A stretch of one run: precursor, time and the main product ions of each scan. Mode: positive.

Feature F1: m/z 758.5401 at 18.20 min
475.3070(76)
501.1848(78)
598.5336(71)
599.4702(70)
692.4601(63)
711.6489(68)
712.9819(78)
719.0227(90)
738.5632(100)
740.5993(58)

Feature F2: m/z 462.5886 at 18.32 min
356.1333(9)
361.8809(13)
417.8367(11)
418.9196(12)
419.8477(10)
433.1156(9)
441.3511(11)
443.3228(9)
444.2084(100)
445.1651(34)

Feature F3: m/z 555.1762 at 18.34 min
345.8412(100)
365.1583(60)
366.9389(73)
367.3254(47)
367.6959(45)
398.6877(74)
398.9541(45)
399.2386(43)
454.8237(58)
525.0175(43)

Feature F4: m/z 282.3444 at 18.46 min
135.0526(14)
151.0889(21)
163.1654(29)
191.0929(14)
223.2043(22)
247.2066(100)
248.1919(21)
263.1375(24)
265.2403(100)
266.3280(12)

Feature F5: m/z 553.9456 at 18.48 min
361.8597(100)
399.1410(25)
455.0660(38)
477.3122(23)
492.0233(25)
492.4222(23)
494.8831(34)
522.6333(27)
523.8628(57)
545.8273(26)

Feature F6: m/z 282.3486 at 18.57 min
128.0957(19)
135.1112(27)
149.1461(20)
163.1594(23)
177.1606(39)
191.0936(14)
245.1783(15)
247.2446(100)
265.1807(88)
266.1267(16)

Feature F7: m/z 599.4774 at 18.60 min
405.1590(96)
537.9292(61)
555.0861(82)
575.6575(89)
578.3074(46)
583.1788(100)
590.0850(77)
590.2770(45)
591.6553(50)
597.5568(54)

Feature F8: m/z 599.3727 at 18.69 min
501.9702(70)
507.9350(64)
544.9099(63)
546.3078(97)
556.6593(64)
562.1748(60)
568.8033(76)
577.4773(100)
584.1923(62)
589.6536(67)

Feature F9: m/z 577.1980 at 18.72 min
365.0534(61)
473.2739(70)
476.2413(65)
498.5310(65)
520.7096(65)
532.7725(71)
555.0125(79)
556.3036(100)
559.0875(70)
565.6157(82)

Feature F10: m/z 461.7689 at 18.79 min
241.2667(38)
361.8190(37)
362.0200(41)
380.4299(36)
401.2555(43)
415.8042(50)
436.2816(39)
444.1825(98)
445.0526(49)
445.3249(100)

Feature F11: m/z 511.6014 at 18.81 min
304.3078(80)
470.9957(68)
474.1033(66)
484.4785(70)
485.9913(75)
490.8610(100)
492.1093(81)
493.1059(66)
494.3602(99)
502.3586(93)

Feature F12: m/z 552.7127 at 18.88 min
344.9785(17)
345.8373(25)
361.8600(100)
365.3208(20)
365.9809(16)
399.2114(24)
454.9665(22)
492.1754(23)
493.2536(28)
534.1551(25)

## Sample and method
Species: Fungi
Acquired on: amaZon X
Preparation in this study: Crude extracts of fungal strains in pure culture analysed by UPLC-ESI-MS/MS on an amaZon X ion trap.
Run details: method: UPLC-ESI-MS/MS, amaZon X; setting: root endosphere isolate; material: crude extract of pure fungal culture
Study: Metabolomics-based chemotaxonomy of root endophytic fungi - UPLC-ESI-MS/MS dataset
